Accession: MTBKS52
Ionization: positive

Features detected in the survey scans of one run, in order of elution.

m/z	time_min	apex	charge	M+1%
157.009	0.99	2.4e1	-	-
890.055	0.99	1.6e1	-	-
105.108	0.99	1.3e1	-	-
210.940	1.00	4.7e1	-	-
837.117	1.00	2.7e1	-	-
499.110	1.01	3.8e1	-	-
537.075	1.01	1.9e1	-	-
285.915	1.02	1.1e1	-	-
286.920	1.03	1.5e1	-	-
630.939	1.06	1.2e1	-	-
277.031	1.07	2.8e1	-	-
185.004	1.08	3.1e1	-	-
229.973	1.10	1.4e1	-	-
130.047	1.11	4.1e1	-	-
177.955	1.11	1.4e1	-	-
322.963	1.12	5.2e1	-	-
247.036	1.12	2.4e1	-	-
157.012	1.12	2.3e1	-	-
291.018	1.12	1.6e1	-	-
321.959	1.12	4.2e1	-	-
247.045	1.12	1.7e1	-	-
275.988	1.13	2.7e1	-	-
348.063	1.13	2.5e1	-	-
229.955	1.14	1.5e1	-	-
277.023	1.15	3.3e1	-	-
143.955	1.15	1.1e1	-	-
325.033	1.16	2.8e1	-	-
276.118	1.17	6.1e1	-	-
516.995	1.18	1.2e1	-	-
276.114	1.18	6.3e1	-	-
138.055	1.18	1.2e1	-	-
133.058	1.19	1.7e1	-	-
114.972	1.20	9.3e0	-	-
141.957	1.22	3.5e1	-	-
113.962	1.22	2.3e1	-	-
174.076	1.23	1.7e1	-	-
128.950	1.24	2.3e1	-	-
152.058	1.25	2.2e1	-	-
383.070	1.25	2.1e1	-	-
145.965	1.26	1.8e1	-	-
130.048	1.27	2.6e1	-	-
217.947	1.28	1.5e1	-	-
136.064	1.28	1.2e1	-	-
460.197	1.29	3.2e1	-	-
133.057	1.29	1.3e1	-	-
114.962	1.29	8.1e0	-	-
242.559	1.31	2.5e1	-	-
101.023	1.31	1.6e1	-	-
364.059	1.32	5.8e1	-	-
130.963	1.34	2.1e1	-	-
114.970	1.34	1.1e1	-	-
124.037	1.34	2.6e1	-	-
128.949	1.34	1.9e1	-	-
185.003	1.35	6.4e1	-	-
158.960	1.35	2.7e1	-	-
148.060	1.36	2.4e1	-	-
134.043	1.36	1.0e1	-	-
227.019	1.37	2.0e1	-	-
302.982	1.37	9.1e0	-	-
141.016	1.38	2.4e1	-	-
431.956	1.39	1.5e1	-	-
246.985	1.40	3.1e1	-	-
436.968	1.40	1.2e1	-	-
287.960	1.40	1.3e1	-	-
131.033	1.41	1.7e1	-	-
209.026	1.41	8.9e0	-	-
269.971	1.42	4.6e1	-	-
433.958	1.42	2.3e1	-	-
273.935	1.42	1.6e1	-	-
175.023	1.43	4.3e1	-	-
145.011	1.43	3.1e1	-	-
308.088	1.43	9.1e0	-	-
101.020	1.43	8.1e0	-	-
123.052	1.44	1.8e1	-	-
431.954	1.45	3.4e1	-	-
104.051	1.45	2.9e1	-	-
285.959	1.45	2.5e1	-	-
432.976	1.45	2.6e1	-	-
102.053	1.45	1.0e1	-	-
127.041	1.46	9.1e0	-	-
462.970	1.47	4.6e1	-	-
461.967	1.47	3.3e1	-	-
257.942	1.47	1.7e1	-	-
212.946	1.47	9.2e0	-	-
664.117	1.48	1.9e1	-	-
125.021	1.49	4.9e1	-	-
113.020	1.50	5.4e1	-	-
128.949	1.50	1.6e1	-	-
405.981	1.51	4.6e1	-	-
141.015	1.51	4.5e1	-	-
185.007	1.51	1.8e1	-	-
123.005	1.51	1.8e1	-	-
450.974	1.51	5.7e1	-	-
227.016	1.51	5.3e1	-	-
589.038	1.51	1.3e1	-	-
147.070	1.51	1.2e1	-	-
247.132	1.52	2.4e1	-	-
277.037	1.52	1.0e1	-	-
445.977	1.53	1.7e1	-	-
175.021	1.54	4.5e1	-	-
440.975	1.55	6.7e1	-	-
157.013	1.55	5.6e1	-	-
409.010	1.55	4.1e1	-	-
322.082	1.55	3.7e1	-	-
263.949	1.55	3.2e1	-	-
222.063	1.55	3.2e1	-	-
287.978	1.55	2.8e1	-	-
492.904	1.55	1.6e1	-	-
321.998	1.55	1.5e1	-	-
111.005	1.56	6.7e1	-	-
215.015	1.56	5.5e1	-	-
147.025	1.56	3.5e1	-	-
381.069	1.56	1.9e1	-	-
215.012	1.56	5.9e1	-	-
343.915	1.58	8.1e0	-	-
263.955	1.59	2.5e1	-	-
289.979	1.59	1.4e1	-	-
643.153	1.61	1.1e1	-	-
229.151	1.62	3.6e1	-	-
291.962	1.62	2.7e1	-	-
186.957	1.62	1.5e1	-	-
322.082	1.63	3.6e1	-	-
202.947	1.65	1.1e1	-	-
188.090	1.66	1.8e1	-	-
114.966	1.66	1.2e1	-	-
113.961	1.67	2.8e1	-	-
117.939	1.67	1.1e1	-	-
211.960	1.68	1.6e1	-	-
130.967	1.69	2.6e1	-	-
228.965	1.71	4.6e1	-	-
138.998	1.72	1.7e1	-	-
166.073	1.72	9.6e0	-	-
129.019	1.73	1.2e1	-	-
256.128	1.74	3.6e1	-	-
246.148	1.76	1.5e1	-	-
101.022	1.77	1.0e1	-	-
161.042	1.77	9.1e0	-	-
115.037	1.78	1.3e1	-	-
182.080	1.78	5.0e1	-	-
121.064	1.78	4.5e1	-	-
127.038	1.78	2.7e1	-	-
385.080	1.80	4.9e1	-	-
158.961	1.81	4.3e1	-	-
697.071	1.81	2.4e1	-	-
515.120	1.81	1.8e1	-	-
409.078	1.81	1.5e1	-	-
130.965	1.82	2.9e1	-	-
128.950	1.82	2.6e1	-	-
360.143	1.83	1.0e1	-	-
104.104	1.84	8.1e0	-	-
644.152	1.84	2.0e1	-	-
143.959	1.84	1.2e1	-	-
158.959	1.86	4.4e1	-	-
538.123	1.88	5.3e1	-	-
486.106	1.88	2.7e1	-	-
361.004	1.88	2.4e1	-	-
119.047	1.89	6.7e1	-	-
538.114	1.89	5.5e1	-	-
667.078	1.89	3.7e1	-	-
245.054	1.89	2.0e1	-	-
814.265	1.89	1.8e1	-	-
381.093	1.89	1.8e1	-	-
357.065	1.89	1.2e1	-	-
289.966	1.89	6.4e1	-	-
269.162	1.89	4.8e1	-	-
409.088	1.89	3.2e1	-	-
471.044	1.89	1.6e1	-	-
276.061	1.89	1.1e1	-	-
124.043	1.89	1.0e1	-	-
189.957	1.90	4.3e1	-	-
229.149	1.90	4.2e1	-	-
229.154	1.91	4.6e1	-	-
260.158	1.92	2.5e1	-	-
145.012	1.93	1.5e1	-	-
169.012	1.94	3.9e1	-	-
128.946	1.94	2.4e1	-	-
188.050	1.94	2.2e1	-	-
158.962	1.95	4.8e1	-	-
613.142	1.95	3.0e1	-	-
186.955	1.95	1.7e1	-	-
114.967	1.95	1.2e1	-	-
462.251	1.97	2.1e1	-	-
270.102	1.99	4.2e1	-	-
241.154	2.00	4.1e1	-	-
141.957	2.01	4.9e1	-	-
113.963	2.02	4.2e1	-	-
169.010	2.02	1.6e1	-	-
111.015	2.02	1.3e1	-	-
182.081	2.02	1.2e1	-	-
130.968	2.03	3.6e1	-	-
165.053	2.04	9.1e0	-	-
284.097	2.05	5.4e1	-	-
137.049	2.06	1.1e1	-	-
261.039	2.10	1.0e1	-	-
186.956	2.11	2.2e1	-	-
141.955	2.13	4.1e1	-	-
130.048	2.15	1.7e1	-	-
130.965	2.16	3.5e1	-	-
322.073	2.17	1.0e1	-	-
338.071	2.17	9.0e0	-	-
261.140	2.19	4.7e1	-	-
150.054	2.23	5.9e1	-	-
128.950	2.25	4.3e1	1	9
189.117	2.25	9.1e0	-	-
145.049	2.26	8.1e0	-	-
145.925	2.27	1.4e1	-	-
160.073	2.27	6.1e1	-	-
111.017	2.27	1.8e1	-	-
262.010	2.27	1.1e1	-	-
335.129	2.28	5.1e1	-	-
351.101	2.28	2.8e1	-	-
141.054	2.32	1.8e1	-	-
109.027	2.32	1.3e1	-	-
115.961	2.34	1.2e1	-	-
243.048	2.37	2.2e1	-	-
141.956	2.38	4.2e1	-	-
374.105	2.38	2.1e1	-	-
114.970	2.38	1.2e1	-	-
271.077	2.39	1.3e1	-	-
182.952	2.40	1.0e1	-	-
307.074	2.44	1.0e1	-	-
116.065	2.45	8.1e0	-	-
117.935	2.47	1.2e1	-	-
307.083	2.48	8.1e0	-	-
171.022	2.52	2.2e1	-	-
116.068	2.52	1.9e1	-	-
189.954	2.53	3.9e1	-	-
103.053	2.56	4.1e1	-	-
149.058	2.56	3.9e1	-	-
137.058	2.59	5.2e1	-	-
156.961	2.59	9.1e0	-	-
112.959	2.60	1.3e1	-	-
368.092	2.62	6.3e1	-	-
114.969	2.63	1.2e1	-	-
158.002	2.64	1.2e1	-	-
137.020	2.65	1.3e1	-	-
115.965	2.65	9.0e0	-	-
369.995	2.66	4.3e1	-	-
249.124	2.67	2.9e1	-	-
141.958	2.68	3.4e1	-	-
282.154	2.68	2.1e1	-	-
111.017	2.68	1.6e1	-	-
307.073	2.68	8.1e0	-	-
165.053	2.69	2.2e1	-	-
123.042	2.69	2.0e1	-	-
145.929	2.70	1.7e1	-	-
319.024	2.71	2.2e1	-	-
141.960	2.72	2.7e1	-	-
422.157	2.73	1.7e1	-	-
281.139	2.75	1.7e1	-	-
114.969	2.75	1.1e1	-	-
130.965	2.76	4.9e1	-	-
141.956	2.76	3.8e1	-	-
112.077	2.76	1.0e1	-	-
169.973	2.77	8.1e0	-	-
110.016	2.77	1.0e1	-	-
186.956	2.78	3.2e1	-	-
111.020	2.79	1.7e1	-	-
157.996	2.79	1.2e1	-	-
516.232	2.80	1.5e1	-	-
145.931	2.80	1.3e1	-	-
115.962	2.80	1.2e1	-	-
158.003	2.86	1.4e1	-	-
219.049	2.87	2.0e1	-	-
132.100	2.87	1.6e1	-	-
141.960	2.88	3.8e1	-	-
157.081	2.88	1.9e1	-	-
113.963	2.91	5.5e1	-	-
145.929	2.93	1.3e1	-	-
135.099	2.94	3.2e1	-	-
130.964	2.95	4.7e1	-	-
112.959	2.95	1.8e1	-	-
318.157	2.96	1.3e1	-	-
115.961	2.96	9.1e0	-	-
158.000	2.97	1.4e1	-	-
374.297	3.01	1.8e1	-	-
499.107	3.01	1.7e1	-	-
157.082	3.01	9.6e0	-	-
145.922	3.02	9.1e0	-	-
128.953	3.03	4.2e1	-	-
111.019	3.04	1.8e1	-	-
145.929	3.05	2.0e1	-	-
114.969	3.05	1.1e1	-	-
206.041	3.07	2.6e1	-	-
159.959	3.07	1.1e1	-	-
112.953	3.09	1.0e1	-	-
229.150	3.11	5.0e1	-	-
147.047	3.11	1.0e1	-	-
218.111	3.11	1.0e1	-	-
234.016	3.14	3.5e1	-	-
135.097	3.14	3.0e1	-	-
192.067	3.20	2.6e1	-	-
146.060	3.20	3.0e1	-	-
112.957	3.21	1.3e1	-	-
249.067	3.23	3.3e1	-	-
113.062	3.24	1.1e1	-	-
186.949	3.25	2.7e1	-	-
117.931	3.25	1.0e1	-	-
130.965	3.27	4.6e1	-	-
141.956	3.30	4.0e1	-	-
114.969	3.30	1.2e1	-	-
115.962	3.30	8.1e0	-	-
374.222	3.31	1.3e1	-	-
277.123	3.31	2.9e1	-	-
111.017	3.31	2.6e1	-	-
145.929	3.31	1.7e1	-	-
171.993	3.32	1.1e1	-	-
154.970	3.34	1.0e1	-	-
758.195	3.35	3.0e1	-	-
158.001	3.35	1.6e1	-	-
112.960	3.36	1.5e1	-	-
730.172	3.37	1.9e1	-	-
581.135	3.37	1.6e1	-	-
110.017	3.37	8.1e0	-	-
141.960	3.37	3.0e1	-	-
190.045	3.38	3.4e1	-	-
114.974	3.42	1.2e1	-	-
128.951	3.45	5.1e1	-	-
115.967	3.46	1.2e1	-	-
147.040	3.47	2.2e1	-	-
110.017	3.47	1.3e1	-	-
197.079	3.48	1.9e1	-	-
115.962	3.50	9.1e0	-	-
171.991	3.50	8.1e0	-	-
169.973	3.50	8.1e0	-	-
113.963	3.53	5.1e1	-	-
743.203	3.56	1.9e1	-	-
438.171	3.56	1.4e1	-	-
130.963	3.57	4.3e1	-	-
128.947	3.57	4.2e1	-	-
112.014	3.57	1.2e1	-	-
680.061	3.61	2.9e1	-	-
681.068	3.61	2.8e1	-	-
608.593	3.61	2.8e1	-	-
1163.292	3.62	2.1e1	-	-
338.545	3.62	1.7e1	-	-
732.018	3.62	1.0e1	-	-
182.982	3.64	8.2e0	-	-
391.091	3.65	1.5e1	-	-
115.960	3.65	1.2e1	-	-
757.179	3.66	1.6e1	-	-
449.107	3.68	6.8e1	-	-
186.955	3.68	2.8e1	-	-
147.044	3.69	2.5e1	-	-
621.198	3.70	1.8e1	-	-
112.014	3.70	1.3e1	-	-
111.017	3.71	2.6e1	-	-
115.964	3.71	1.1e1	-	-
100.508	3.73	1.2e1	-	-
141.956	3.74	4.1e1	-	-
743.163	3.74	1.3e1	-	-
128.951	3.75	4.7e1	-	-
115.959	3.75	9.6e0	-	-
154.987	3.76	1.0e1	-	-
420.252	3.77	1.5e1	-	-
114.970	3.78	1.1e1	-	-
451.123	3.79	2.4e1	-	-
158.001	3.79	1.7e1	-	-
406.167	3.80	6.0e1	-	-
634.056	3.81	4.4e1	-	-
339.053	3.81	1.5e1	-	-
169.975	3.81	9.1e0	-	-
207.065	3.81	3.5e1	-	-
584.969	3.81	2.2e1	-	-
579.130	3.82	6.3e1	-	-
651.118	3.82	9.1e0	-	-
406.164	3.83	5.3e1	-	-
177.054	3.83	2.0e1	-	-
409.098	3.84	1.2e1	-	-
156.963	3.84	1.1e1	-	-
186.957	3.85	2.6e1	-	-
117.940	3.85	8.1e0	-	-
1214.197	3.86	6.3e1	-	-
608.098	3.86	4.8e1	-	-
145.936	3.86	1.2e1	-	-
635.066	3.87	5.3e1	-	-
318.032	3.87	2.0e1	-	-
757.177	3.91	3.1e1	-	-
112.014	3.91	1.3e1	-	-
458.216	3.92	3.8e1	-	-
1243.276	3.92	5.1e1	1	52
667.080	3.93	5.4e1	-	-
627.144	3.93	5.4e1	-	-
545.032	3.93	3.1e1	-	-
644.141	3.93	3.1e1	-	-
1833.464	3.93	3.1e1	-	-
227.162	3.93	1.3e1	-	-
649.114	3.94	3.0e1	1	50
669.077	3.94	1.7e1	-	-
662.078	3.94	1.7e1	-	-
696.051	3.95	1.0e1	-	-
110.017	3.95	1.0e1	-	-
1000.105	3.97	2.4e1	-	-
112.964	3.97	8.6e0	-	-
431.997	3.99	4.8e1	-	-
291.174	4.00	5.9e1	-	-
435.973	4.00	4.7e1	-	-
128.950	4.00	4.1e1	-	-
726.011	4.01	4.3e1	-	-
727.002	4.01	2.3e1	-	-
